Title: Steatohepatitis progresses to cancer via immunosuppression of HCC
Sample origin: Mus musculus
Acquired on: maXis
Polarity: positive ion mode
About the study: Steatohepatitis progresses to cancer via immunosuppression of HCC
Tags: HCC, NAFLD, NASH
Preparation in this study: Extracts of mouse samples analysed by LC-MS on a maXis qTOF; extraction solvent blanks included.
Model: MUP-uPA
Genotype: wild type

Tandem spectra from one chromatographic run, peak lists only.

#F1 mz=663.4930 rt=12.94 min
663.4899 [1.00], 661.5367 [0.10],
661.4480 [0.07], 661.4046 [0.02],
660.5259 [0.11], 659.5439 [0.02],
645.4888 [0.02], 577.4780 [0.04],
576.4596 [0.04], 523.4639 [0.06],
438.2870 [0.04], 422.2680 [0.03],
421.2702 [0.05], 417.2687 [0.02],
379.3758 [0.02], 377.2434 [0.03],
323.2574 [0.03], 307.2609 [0.04],
277.2085 [0.02], 175.1544 [0.02],
173.1300 [0.03], 128.0293 [0.03]

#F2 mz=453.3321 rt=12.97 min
453.3353 [1.00], 451.4403 [0.02],
450.7443 [0.04], 450.3234 [0.03],
440.1664 [0.03], 433.2649 [0.03],
408.4193 [0.05], 393.1853 [0.03],
392.1918 [0.03], 369.1783 [0.04],
355.9718 [0.03], 328.1900 [0.02],
242.8008 [0.02], 226.9578 [0.04],
219.2202 [0.02], 205.0476 [0.04],
188.0360 [0.03], 187.0372 [0.65],
184.0735 [0.04], 149.1287 [0.05],
133.1061 [0.03]

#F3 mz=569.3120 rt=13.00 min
569.3040 [0.66], 567.4675 [0.53],
567.4387 [0.31], 554.5204 [0.29],
550.5572 [0.29], 507.2241 [0.23],
442.7018 [0.45], 442.1836 [0.29],
441.6906 [0.36], 441.1887 [1.00],
428.6856 [0.36], 428.1833 [0.40],
381.0375 [0.25], 323.0109 [0.26],
309.0129 [0.27], 285.3004 [0.22],
279.0012 [0.59], 266.2819 [0.24],
231.0213 [0.31], 201.0856 [0.24],
91.0413 [0.23], 87.0454 [0.31]

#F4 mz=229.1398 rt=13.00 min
229.1407 [1.00], 216.0577 [0.09],
212.1263 [0.13], 211.1702 [0.12],
190.1005 [0.08], 188.9730 [0.05],
150.0659 [0.14], 147.0937 [0.13],
119.9765 [0.12], 109.0567 [0.12]

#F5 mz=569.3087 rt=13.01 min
569.3018 [1.00], 567.4515 [0.40],
554.5190 [0.36], 550.5521 [0.36],
531.2520 [0.23], 501.3433 [0.23],
442.1854 [0.38], 441.6874 [0.59],
428.1758 [0.70], 381.0320 [0.35],
279.0060 [0.26], 266.2961 [0.23],
238.9807 [0.22], 236.9850 [0.33],
218.9686 [0.26], 205.1697 [0.37],
202.0939 [0.23], 190.9672 [0.22],
188.9696 [0.22], 156.9816 [0.28],
127.0364 [0.30], 85.0319 [0.59]

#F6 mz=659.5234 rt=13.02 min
659.5203 [1.00], 657.5422 [0.24],
657.4817 [0.16], 657.4000 [0.05],
656.5258 [0.19], 656.4844 [0.06],
655.9359 [0.03], 655.5148 [0.04],
640.5465 [0.03], 637.5151 [0.03],
619.4164 [0.03], 519.4012 [0.04],
447.3730 [0.05], 433.4208 [0.04],
409.3496 [0.03], 352.2402 [0.03],
229.0102 [0.03], 211.1787 [0.03],
204.0271 [0.05], 175.1291 [0.03],
153.1261 [0.04], 111.1162 [0.03]

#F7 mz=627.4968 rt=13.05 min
627.4940 [1.00], 625.5466 [0.07],
625.4808 [0.76], 625.3920 [0.08],
625.3196 [0.02], 624.4601 [0.02],
612.5089 [0.02], 611.4955 [0.06],
609.4758 [0.03], 447.4213 [0.02],
404.3463 [0.02], 385.2218 [0.02],
383.3287 [0.02], 366.3208 [0.02],
365.3137 [0.02], 357.3321 [0.02],
331.2574 [0.02], 318.2114 [0.02],
272.1845 [0.02], 262.1495 [0.02],
223.1322 [0.02], 109.1020 [0.02]

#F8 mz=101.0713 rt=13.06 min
101.0712 [1.00], 98.0082 [0.14]

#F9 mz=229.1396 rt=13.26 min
229.1405 [1.00], 202.9953 [0.06],
201.1440 [0.06], 186.9847 [0.11],
184.8859 [0.03], 183.9967 [0.05],
163.9501 [0.06], 149.0746 [0.11],
147.0866 [0.06], 145.9518 [0.07],
128.9627 [0.07], 117.9591 [0.06],
91.9795 [0.05]

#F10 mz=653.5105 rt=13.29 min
653.5142 [1.00], 651.6696 [0.04],
651.4900 [0.28], 650.4653 [0.07],
637.5056 [0.06], 635.5070 [0.08],
633.5755 [0.06], 589.5354 [0.06],
375.3049 [0.05], 346.2405 [0.04],
330.2525 [0.05], 309.2720 [0.08],
295.2291 [0.04], 281.2653 [0.05],
275.1596 [0.06], 274.1576 [0.05],
228.1168 [0.06], 183.1382 [0.04],
163.0722 [0.05], 142.9402 [0.05],
125.0468 [0.05], 83.0898 [0.05]

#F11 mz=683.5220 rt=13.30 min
683.5201 [1.00], 681.5436 [0.12],
681.4991 [0.14], 680.5278 [0.10],
667.5328 [0.06], 645.3552 [0.06],
641.4105 [0.06], 593.5037 [0.09],
527.4628 [0.08], 368.3319 [0.07],
359.0251 [0.05], 331.1837 [0.07],
311.2652 [0.05], 308.2607 [0.05],
301.2027 [0.05], 293.1109 [0.06],
263.2339 [0.07], 254.1216 [0.05],
217.0141 [0.06], 138.1347 [0.07],
133.1013 [0.08], 83.0872 [0.05]

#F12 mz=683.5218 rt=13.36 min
683.5217 [1.00], 681.5088 [0.18],
680.6128 [0.03], 680.5563 [0.06],
680.4976 [0.16], 640.3196 [0.02],
629.4447 [0.02], 607.4635 [0.02],
589.5272 [0.02], 582.3182 [0.03],
573.5385 [0.02], 571.4966 [0.02],
512.2971 [0.03], 391.4005 [0.03],
325.1970 [0.02], 319.1766 [0.02],
307.2430 [0.04], 283.2106 [0.02],
225.1494 [0.02], 221.1453 [0.03],
219.1983 [0.02], 163.1450 [0.03]

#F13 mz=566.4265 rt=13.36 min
566.4247 [1.00], 564.4492 [0.05],
563.4119 [0.05], 530.5104 [0.05],
529.5018 [0.05], 406.3722 [0.10],
405.3718 [0.26], 387.3633 [0.05],
332.2692 [0.05], 331.2556 [0.12],
330.2522 [0.54], 265.2504 [0.12],
264.2661 [0.05], 259.1621 [0.12],
258.1585 [0.72], 257.1482 [0.05],
247.2391 [0.06], 243.1291 [0.06],
191.1027 [0.10], 174.0922 [0.06],
173.0923 [0.50], 95.0863 [0.05]

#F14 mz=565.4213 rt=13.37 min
565.4205 [1.00], 547.5103 [0.03],
545.5055 [0.02], 544.5107 [0.03],
530.5107 [0.01], 529.4980 [0.03],
406.3794 [0.03], 405.3711 [0.07],
332.2619 [0.01], 331.2527 [0.03],
330.2521 [0.15], 283.2830 [0.01],
266.2565 [0.01], 265.2496 [0.04],
264.2642 [0.02], 259.1621 [0.02],
258.1591 [0.18], 243.1345 [0.02],
191.1034 [0.03], 174.0962 [0.02],
173.0927 [0.12], 135.1205 [0.01]

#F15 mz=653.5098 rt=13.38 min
653.5079 [1.00], 651.9545 [0.04],
651.5757 [0.04], 651.4984 [0.21],
651.4183 [0.04], 650.5756 [0.11],
650.4835 [0.06], 606.5227 [0.02],
605.5181 [0.07], 591.5419 [0.05],
589.5173 [0.03], 588.5154 [0.03],
587.5078 [0.05], 573.5222 [0.03],
545.5018 [0.03], 395.2564 [0.03],
358.2433 [0.03], 346.2482 [0.06],
273.1816 [0.03], 241.0727 [0.03],
162.9048 [0.02], 118.0721 [0.03]

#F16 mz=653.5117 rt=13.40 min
653.5087 [1.00], 651.6888 [0.05],
651.5479 [0.06], 651.4932 [0.22],
651.4039 [0.04], 650.5981 [0.08],
650.4804 [0.09], 608.5219 [0.03],
606.5275 [0.03], 605.4925 [0.05],
591.5419 [0.04], 589.5183 [0.04],
347.2501 [0.07], 346.2466 [0.09],
242.8575 [0.03], 241.1113 [0.04],
195.1382 [0.03], 164.9226 [0.05],
162.9132 [0.05], 155.1003 [0.04],
110.0745 [0.03], 110.0300 [0.03]

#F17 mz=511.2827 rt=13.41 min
511.2809 [0.53], 509.3960 [0.03],
509.3178 [0.03], 508.3328 [0.03],
489.2808 [0.02], 488.2743 [0.03],
485.8085 [0.02], 426.2585 [0.02],
395.2037 [0.03], 382.1848 [0.03],
366.1448 [0.02], 294.2238 [0.02],
233.2267 [0.03], 221.1663 [0.02],
218.9793 [0.02], 193.2019 [0.03],
191.1817 [0.02], 160.9453 [0.09],
144.9348 [0.03], 142.9381 [1.00],
133.0848 [0.03], 83.0850 [0.03]

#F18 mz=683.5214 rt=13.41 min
683.5209 [1.00], 681.5054 [0.06],
681.4683 [0.03], 680.5236 [0.04],
680.4718 [0.03], 680.3887 [0.03],
679.5834 [0.02], 664.6550 [0.04],
649.4473 [0.03], 628.2414 [0.03],
613.5184 [0.02], 467.3213 [0.02],
465.1925 [0.02], 409.1086 [0.03],
303.2377 [0.03], 255.0979 [0.03],
223.1290 [0.03], 177.0585 [0.03],
169.0486 [0.02], 156.0118 [0.02],
142.9167 [0.03], 108.0879 [0.02]

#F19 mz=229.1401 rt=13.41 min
229.1410 [1.00], 211.1243 [0.05],
189.1150 [0.10], 186.9751 [0.07],
184.8898 [0.06], 148.1014 [0.13],
130.0867 [0.06]

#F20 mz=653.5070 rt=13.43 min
653.5129 [1.00], 651.9471 [0.08],
651.4983 [0.36], 651.4089 [0.05],
650.5813 [0.05], 650.4993 [0.04],
650.4600 [0.04], 637.4584 [0.03],
591.5588 [0.04], 590.5259 [0.09],
589.5238 [0.05], 588.5225 [0.05],
527.5054 [0.03], 347.2508 [0.04],
346.2449 [0.07], 330.2519 [0.03],
327.2333 [0.04], 317.2083 [0.03],
289.1760 [0.03], 273.1813 [0.04],
264.8477 [0.04], 163.1092 [0.04]

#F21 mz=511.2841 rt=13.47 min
511.2840 [0.27], 509.5157 [0.08],
509.2616 [0.03], 508.3507 [0.04],
504.7475 [0.03], 489.3010 [0.03],
488.2856 [0.03], 447.0015 [0.03],
368.9625 [0.03], 351.2035 [0.03],
313.2714 [0.03], 282.2443 [0.03],
271.2818 [0.04], 254.2477 [0.06],
243.2438 [0.03], 160.9540 [0.03],
144.9815 [0.03], 144.9329 [0.11],
142.9383 [1.00], 111.1186 [0.04],
93.0688 [0.04], 87.0491 [0.03]

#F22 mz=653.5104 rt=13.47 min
653.5136 [1.00], 651.7730 [0.03],
651.6978 [0.03], 651.4919 [0.41],
651.3837 [0.04], 650.5720 [0.06],
650.5096 [0.03], 609.5615 [0.02],
589.5117 [0.02], 509.0297 [0.03],
447.2859 [0.03], 347.2446 [0.02],
346.2486 [0.11], 344.2290 [0.07],
325.1489 [0.02], 307.2663 [0.04],
247.1671 [0.03], 242.8588 [0.04],
226.8656 [0.02], 189.1321 [0.03],
142.9384 [0.03], 88.0433 [0.02]

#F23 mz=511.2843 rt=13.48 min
511.2833 [0.46], 509.5108 [0.10],
509.3157 [0.03], 508.3349 [0.02],
501.3522 [0.03], 489.2783 [0.04],
465.3504 [0.02], 429.3569 [0.02],
355.1477 [0.02], 299.3076 [0.05],
282.2828 [0.05], 255.2561 [0.04],
240.9702 [0.02], 160.9422 [0.04],
144.9374 [0.04], 143.9319 [0.03],
142.9385 [1.00], 85.0300 [0.03]

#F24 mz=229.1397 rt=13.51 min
229.1402 [1.00], 190.1009 [0.05],
189.0767 [0.04], 188.9800 [0.04],
186.9802 [0.05], 163.9677 [0.07],
149.0723 [0.04], 142.9924 [0.03],
131.9679 [0.07], 122.0748 [0.05],
120.9781 [0.03], 119.9811 [0.04],
118.9640 [0.08], 91.9786 [0.06]

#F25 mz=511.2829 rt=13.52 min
511.2852 [0.44], 509.5049 [0.07],
506.3348 [0.02], 498.3434 [0.02],
472.3145 [0.02], 467.3763 [0.02],
325.1250 [0.02], 282.2797 [0.05],
266.8835 [0.03], 254.2471 [0.09],
250.2496 [0.02], 243.1147 [0.02],
224.0675 [0.02], 172.9945 [0.02],
165.1648 [0.02], 160.9448 [0.03],
147.1159 [0.03], 144.9399 [0.06],
142.9388 [1.00], 96.0162 [0.03]

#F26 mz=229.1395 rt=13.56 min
229.1388 [1.00], 206.9988 [0.07],
186.9803 [0.10], 163.9617 [0.06],
149.0977 [0.05], 149.0717 [0.08],
146.9514 [0.08], 145.9599 [0.07],
136.0838 [0.07], 136.0389 [0.05],
119.9760 [0.05]

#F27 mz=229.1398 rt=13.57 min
229.1401 [1.00], 227.2856 [0.11],
188.9748 [0.06], 186.9729 [0.16],
122.0853 [0.05], 119.9723 [0.09],
81.0675 [0.06]

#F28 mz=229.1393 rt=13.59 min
229.1400 [1.00], 163.9637 [0.06],
147.9504 [0.05], 136.0952 [0.07],
119.0476 [0.06], 118.9669 [0.07]

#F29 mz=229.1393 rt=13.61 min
229.1381 [1.00], 189.1051 [0.05],
186.9803 [0.13], 181.9833 [0.06],
164.9664 [0.05], 145.9530 [0.33],
143.9934 [0.06]

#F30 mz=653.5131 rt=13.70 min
653.5110 [1.00], 651.7241 [0.04],
651.4936 [0.37], 651.4355 [0.06],
650.5728 [0.02], 639.6162 [0.02],
638.6115 [0.02], 632.3216 [0.02],
589.5273 [0.02], 567.2682 [0.02],
496.8385 [0.02], 346.2438 [0.05],
345.2330 [0.03], 344.2293 [0.06],
283.3016 [0.02], 282.2776 [0.05],
273.1514 [0.02], 264.8475 [0.03],
264.2706 [0.02], 205.1195 [0.02],
164.9165 [0.02], 95.0890 [0.02]

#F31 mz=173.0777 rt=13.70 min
173.0772 [1.00], 132.0573 [0.10],
114.0584 [0.16]

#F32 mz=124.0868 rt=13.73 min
124.0863 [1.00], 124.0425 [0.05],
123.9645 [0.03], 123.0899 [0.16]

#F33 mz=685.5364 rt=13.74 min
685.5403 [1.00], 683.6360 [0.07],
683.5182 [0.12], 683.4093 [0.02],
682.6313 [0.14], 682.5754 [0.02],
665.6253 [0.03], 664.6408 [0.03],
646.6424 [0.02], 628.7658 [0.01],
574.8908 [0.02], 445.3596 [0.03],
382.3669 [0.01], 341.3085 [0.02],
284.3001 [0.02], 282.2769 [0.05],
275.1809 [0.02], 263.1581 [0.08],
252.2661 [0.02], 238.2512 [0.02],
114.1274 [0.02], 81.0664 [0.02]

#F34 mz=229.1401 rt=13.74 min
229.1412 [1.00], 211.1296 [0.06],
186.9529 [0.06], 172.0956 [0.07],
163.9632 [0.18], 128.0620 [0.08],
121.0779 [0.09], 118.9673 [0.05],
90.9753 [0.10]

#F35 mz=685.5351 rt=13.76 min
685.5373 [1.00], 683.6312 [0.07],
683.5159 [0.14], 682.6326 [0.10],
682.5187 [0.01], 682.4515 [0.02],
681.5604 [0.01], 665.6306 [0.02],
664.6233 [0.05], 647.6244 [0.02],
646.6122 [0.02], 631.4610 [0.02],
595.5064 [0.02], 446.3617 [0.02],
445.3723 [0.03], 301.3068 [0.02],
300.2884 [0.04], 282.2805 [0.03],
265.2523 [0.02], 264.2633 [0.02],
263.1620 [0.05], 101.0707 [0.05]

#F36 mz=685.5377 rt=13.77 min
685.5363 [1.00], 683.6436 [0.05],
683.5216 [0.09], 682.6414 [0.09],
682.5742 [0.02], 682.4954 [0.02],
665.6336 [0.02], 664.6306 [0.02],
631.4588 [0.02], 611.4798 [0.01],
609.4835 [0.02], 586.4465 [0.01],
481.3822 [0.01], 445.3577 [0.03],
283.2804 [0.01], 282.2816 [0.05],
264.2669 [0.05], 263.1611 [0.04],
225.0392 [0.01], 121.1056 [0.01],
101.0691 [0.02], 97.0774 [0.02]

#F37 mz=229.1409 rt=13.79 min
229.1397 [1.00], 213.1050 [0.10],
211.1201 [0.06], 186.9901 [0.05],
171.0544 [0.05], 165.9656 [0.06],
164.9623 [0.06], 161.9655 [0.06],
159.9664 [0.04], 149.0704 [0.05],
130.0577 [0.09], 120.9702 [0.07],
118.9693 [0.05]

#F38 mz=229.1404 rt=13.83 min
229.1388 [1.00], 186.9805 [0.04],
163.9658 [0.07], 145.9491 [0.04],
129.9658 [0.04], 117.9585 [0.05]

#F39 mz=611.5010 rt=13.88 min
611.5009 [1.00], 609.4807 [0.14],
609.3851 [0.02], 609.3396 [0.02],
608.5533 [0.02], 608.4973 [0.02],
591.4853 [0.01], 569.4885 [0.02],
512.4208 [0.01], 511.4156 [0.01],
472.3996 [0.02], 471.3969 [0.02],
471.3740 [0.02], 330.2546 [0.02],
319.2662 [0.02], 263.1610 [0.05],
201.1605 [0.02], 164.9162 [0.01],
137.0956 [0.01], 135.1143 [0.02],
119.0864 [0.01], 97.0675 [0.01]

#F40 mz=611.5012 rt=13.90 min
611.5004 [1.00], 609.4890 [0.22],
609.3856 [0.01], 609.3018 [0.01],
608.4709 [0.01], 593.5146 [0.01],
590.5358 [0.01], 575.5286 [0.01],
571.2401 [0.01], 564.5184 [0.01],
512.4357 [0.01], 512.4047 [0.01],
511.4068 [0.03], 511.1657 [0.01],
470.4472 [0.01], 313.2808 [0.01],
281.1501 [0.01], 279.2335 [0.01],
264.1672 [0.01], 263.1640 [0.04],
164.9207 [0.02], 82.9457 [0.01]

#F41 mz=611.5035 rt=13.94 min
611.5026 [1.00], 609.4890 [0.40],
608.5658 [0.03], 608.4796 [0.03],
608.4142 [0.04], 573.5144 [0.02],
569.4962 [0.03], 565.5737 [0.04],
560.4581 [0.02], 546.5477 [0.02],
534.3614 [0.03], 359.2900 [0.02],
358.2261 [0.02], 333.2798 [0.02],
302.2203 [0.04], 301.3049 [0.03],
255.2113 [0.02], 249.1904 [0.03],
187.1634 [0.03], 179.1001 [0.03],
109.0376 [0.02], 90.9774 [0.03]

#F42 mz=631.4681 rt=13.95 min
631.4675 [1.00], 629.5095 [0.51],
629.1337 [0.06], 628.4957 [0.26],
628.0797 [0.03], 616.5579 [0.04],
613.5135 [0.03], 586.3989 [0.04],
563.4313 [0.06], 518.4421 [0.04],
517.4242 [0.03], 324.2018 [0.26],
323.1945 [0.03], 307.1786 [0.03],
267.1293 [0.03], 224.0899 [0.03],
214.0976 [0.03], 182.0975 [0.04],
148.1236 [0.04], 113.0707 [0.03],
105.0341 [0.03], 103.9841 [0.03]

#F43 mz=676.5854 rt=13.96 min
676.5787 [1.00], 674.5350 [0.35],
673.5345 [0.81], 673.4555 [0.12],
658.5735 [0.09], 657.5886 [0.09],
631.5501 [0.09], 620.4325 [0.07],
616.5438 [0.09], 615.5296 [0.10],
613.5177 [0.10], 573.4319 [0.11],
487.3858 [0.07], 369.2051 [0.08],
346.7686 [0.13], 331.2235 [0.11],
308.2709 [0.10], 307.2663 [0.24],
247.8093 [0.09], 169.0853 [0.10],
142.9410 [0.09], 131.0834 [0.07]

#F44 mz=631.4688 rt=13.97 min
631.4679 [1.00], 629.7509 [0.04],
629.5096 [0.54], 629.4460 [0.19],
628.7433 [0.05], 628.5021 [0.27],
628.4102 [0.05], 591.4603 [0.04],
563.4510 [0.07], 518.4009 [0.04],
515.6511 [0.04], 356.2726 [0.05],
325.2139 [0.05], 307.2604 [0.07],
268.1340 [0.05], 244.1691 [0.04],
227.1040 [0.07], 224.8888 [0.04],
202.0663 [0.04], 131.0076 [0.06],
105.0691 [0.04], 87.0457 [0.05]

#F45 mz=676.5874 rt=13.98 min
674.5974 [0.16], 673.5358 [1.00],
643.5627 [0.11], 631.5140 [0.13],
631.4149 [0.14], 625.4376 [0.09],
617.5063 [0.11], 615.5194 [0.09],
611.5062 [0.17], 606.5459 [0.14],
517.4573 [0.09], 517.4210 [0.14],
511.2843 [0.12], 398.2122 [0.10],
381.0557 [0.11], 307.2705 [0.24],
223.1320 [0.10], 210.1629 [0.11],
201.1500 [0.09], 191.1821 [0.12],
142.9393 [0.12], 135.1140 [0.09]

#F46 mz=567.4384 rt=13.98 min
567.4365 [1.00], 565.5616 [0.08],
565.4219 [0.14], 564.4391 [0.22],
547.5331 [0.18], 546.5160 [0.40],
383.0749 [0.08], 282.2839 [0.18],
265.2695 [0.12], 264.2689 [0.70],
263.2505 [0.14], 262.2525 [0.23],
261.2271 [0.06], 259.1598 [0.11],
258.1593 [0.15], 252.2704 [0.09],
209.0938 [0.06], 200.8996 [0.08],
174.1026 [0.08], 173.0915 [0.16],
164.9236 [0.15], 81.0671 [0.06]

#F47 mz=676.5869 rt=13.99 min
676.5878 [1.00], 674.5407 [0.25],
674.3874 [0.06], 673.5325 [0.56],
673.4689 [0.05], 673.3924 [0.07],
633.5344 [0.06], 617.5512 [0.07],
616.5494 [0.05], 615.5500 [0.08],
613.5554 [0.06], 612.4462 [0.06],
605.4484 [0.05], 517.4316 [0.17],
511.2893 [0.07], 438.3011 [0.05],
430.3543 [0.05], 308.2769 [0.06],
307.2589 [0.20], 133.0903 [0.07],
132.1009 [0.07], 115.0728 [0.05]

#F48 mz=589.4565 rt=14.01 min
589.4548 [1.00], 587.5054 [0.56],
587.4380 [0.05], 587.4036 [0.05],
586.4957 [0.04], 573.5348 [0.03],
572.5139 [0.02], 569.4986 [0.03],
555.5161 [0.02], 545.4603 [0.03],
541.4833 [0.03], 511.2790 [0.08],
389.3559 [0.02], 355.2184 [0.02],
233.2239 [0.02], 224.1118 [0.02],
163.1316 [0.02], 157.0452 [0.02],
153.0911 [0.02], 142.9379 [0.04],
138.0641 [0.02], 135.1183 [0.03]

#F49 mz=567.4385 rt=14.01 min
567.4375 [1.00], 565.5647 [0.06],
565.4615 [0.04], 564.4291 [0.07],
547.5516 [0.06], 547.5192 [0.11],
546.5293 [0.14], 465.4092 [0.07],
333.2716 [0.09], 332.2696 [0.13],
327.8842 [0.04], 267.2493 [0.04],
265.2673 [0.09], 264.2629 [0.16],
259.1647 [0.05], 258.1568 [0.44],
243.1383 [0.04], 233.2297 [0.04],
191.1140 [0.06], 173.0945 [0.10],
164.9219 [0.15], 125.1365 [0.06]

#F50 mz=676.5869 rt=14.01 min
676.5870 [0.99], 674.5338 [0.34],
673.5346 [1.00], 673.4517 [0.11],
645.3922 [0.13], 631.5425 [0.13],
616.5480 [0.23], 611.5201 [0.09],
585.2708 [0.09], 570.5499 [0.09],
505.4398 [0.12], 469.3665 [0.18],
372.2790 [0.09], 357.8936 [0.10],
307.2574 [0.32], 306.2553 [0.09],
299.2587 [0.11], 243.8605 [0.09],
240.9119 [0.10], 190.1268 [0.09],
175.1305 [0.09], 142.9351 [0.14]

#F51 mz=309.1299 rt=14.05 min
309.1277 [1.00], 307.2672 [0.10],
249.1021 [0.16], 175.0750 [0.09],
172.9195 [0.10], 171.1141 [0.11],
141.1247 [0.11], 140.9012 [0.05],
128.0274 [0.12], 90.9744 [0.19]

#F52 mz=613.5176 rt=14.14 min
613.5151 [1.00], 611.4973 [0.42],
611.4085 [0.03], 610.4908 [0.08],
610.4081 [0.02], 610.3382 [0.03],
579.4830 [0.03], 566.6091 [0.02],
543.4662 [0.03], 472.3836 [0.03],
471.3981 [0.05], 471.3762 [0.04],
465.3789 [0.02], 383.1518 [0.02],
333.2629 [0.01], 281.2432 [0.02],
251.2005 [0.02], 245.1664 [0.02],
223.1174 [0.02], 182.1454 [0.02],
164.9229 [0.02], 159.0606 [0.02]

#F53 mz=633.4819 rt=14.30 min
633.4834 [1.00], 631.5280 [0.21],
631.4758 [0.09], 631.4028 [0.09],
630.5163 [0.07], 629.5432 [0.04],
613.2187 [0.03], 593.4769 [0.04],
592.4734 [0.04], 591.4858 [0.04],
574.5217 [0.03], 565.4561 [0.14],
564.4435 [0.04], 563.5090 [0.03],
442.2908 [0.03], 346.4111 [0.04],
324.0228 [0.03], 307.2639 [0.06],
281.1426 [0.03], 241.1173 [0.05],
179.1016 [0.03], 167.1468 [0.03]

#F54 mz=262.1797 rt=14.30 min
262.1821 [1.00], 194.0069 [0.11],
190.9977 [0.07], 163.0752 [0.14],
119.0908 [0.09]

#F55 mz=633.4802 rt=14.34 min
633.4819 [1.00], 631.5299 [0.25],
631.4806 [0.09], 631.4329 [0.04],
630.5215 [0.09], 629.5135 [0.04],
614.5427 [0.04], 592.4819 [0.03],
591.5867 [0.03], 566.4561 [0.04],
565.4572 [0.23], 564.5557 [0.03],
417.3344 [0.03], 336.3291 [0.03],
326.2207 [0.05], 324.1951 [0.03],
266.2926 [0.03], 239.1025 [0.04],
196.1479 [0.04], 131.0112 [0.03],
123.1159 [0.03], 107.0849 [0.03]

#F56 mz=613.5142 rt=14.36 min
613.5121 [1.00], 611.9061 [0.03],
611.5748 [0.03], 611.4999 [0.32],
611.3784 [0.03], 610.4790 [0.04],
609.2975 [0.02], 569.4797 [0.01],
566.5676 [0.02], 547.5018 [0.02],
513.4275 [0.02], 511.1330 [0.02],
419.3699 [0.02], 381.0904 [0.02],
377.2917 [0.02], 307.3134 [0.02],
264.1618 [0.02], 263.1580 [0.13],
237.1146 [0.02], 221.1626 [0.01],
210.0780 [0.02], 177.0801 [0.01]

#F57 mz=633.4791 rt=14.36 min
633.4809 [1.00], 631.5256 [0.26],
631.4627 [0.13], 631.3405 [0.03],
630.5098 [0.11], 625.8613 [0.02],
592.4789 [0.03], 591.5764 [0.03],
586.5045 [0.03], 573.5225 [0.03],
569.5070 [0.02], 566.4553 [0.09],
565.4494 [0.14], 348.2808 [0.02],
336.3221 [0.05], 326.2150 [0.03],
325.3326 [0.02], 324.1989 [0.04],
267.1322 [0.03], 241.1115 [0.04],
227.0994 [0.03], 193.1560 [0.03]

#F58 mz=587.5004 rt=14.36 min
587.4965 [1.00], 585.4800 [0.12],
585.4166 [0.02], 585.3207 [0.02],
584.3586 [0.02], 573.5198 [0.03],
571.5094 [0.11], 564.5331 [0.02],
563.2939 [0.02], 555.4564 [0.03],
525.4587 [0.03], 461.4348 [0.02],
447.3937 [0.03], 357.2925 [0.03],
352.8625 [0.03], 348.2867 [0.02],
345.2914 [0.02], 264.2404 [0.02],
263.1606 [0.12], 241.1796 [0.03],
215.1491 [0.02], 140.1512 [0.03]

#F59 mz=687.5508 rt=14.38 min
687.5526 [1.00], 685.6826 [0.01],
685.5342 [0.14], 685.4568 [0.02],
684.5604 [0.02], 668.4547 [0.02],
667.7847 [0.05], 667.4503 [0.07],
633.4827 [0.03], 631.0599 [0.01],
617.6387 [0.01], 565.4532 [0.02],
525.4535 [0.01], 495.8172 [0.02],
487.4113 [0.02], 458.3258 [0.02],
448.3865 [0.02], 447.3759 [0.03],
302.1983 [0.01], 265.1284 [0.01],
216.9234 [0.02], 123.0452 [0.01]

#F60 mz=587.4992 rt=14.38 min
587.4996 [1.00], 585.4841 [0.14],
545.4576 [0.02], 526.4629 [0.03],
488.4278 [0.02], 487.4034 [0.04],
448.3837 [0.08], 399.3896 [0.03],
395.3632 [0.04], 371.3438 [0.03],
361.3073 [0.02], 335.2780 [0.02],
224.1363 [0.03], 222.8744 [0.04],
195.1360 [0.02], 137.0519 [0.02],
135.1200 [0.03], 123.1198 [0.05],
121.1017 [0.03], 109.0862 [0.03],
106.0636 [0.03], 81.0645 [0.03]
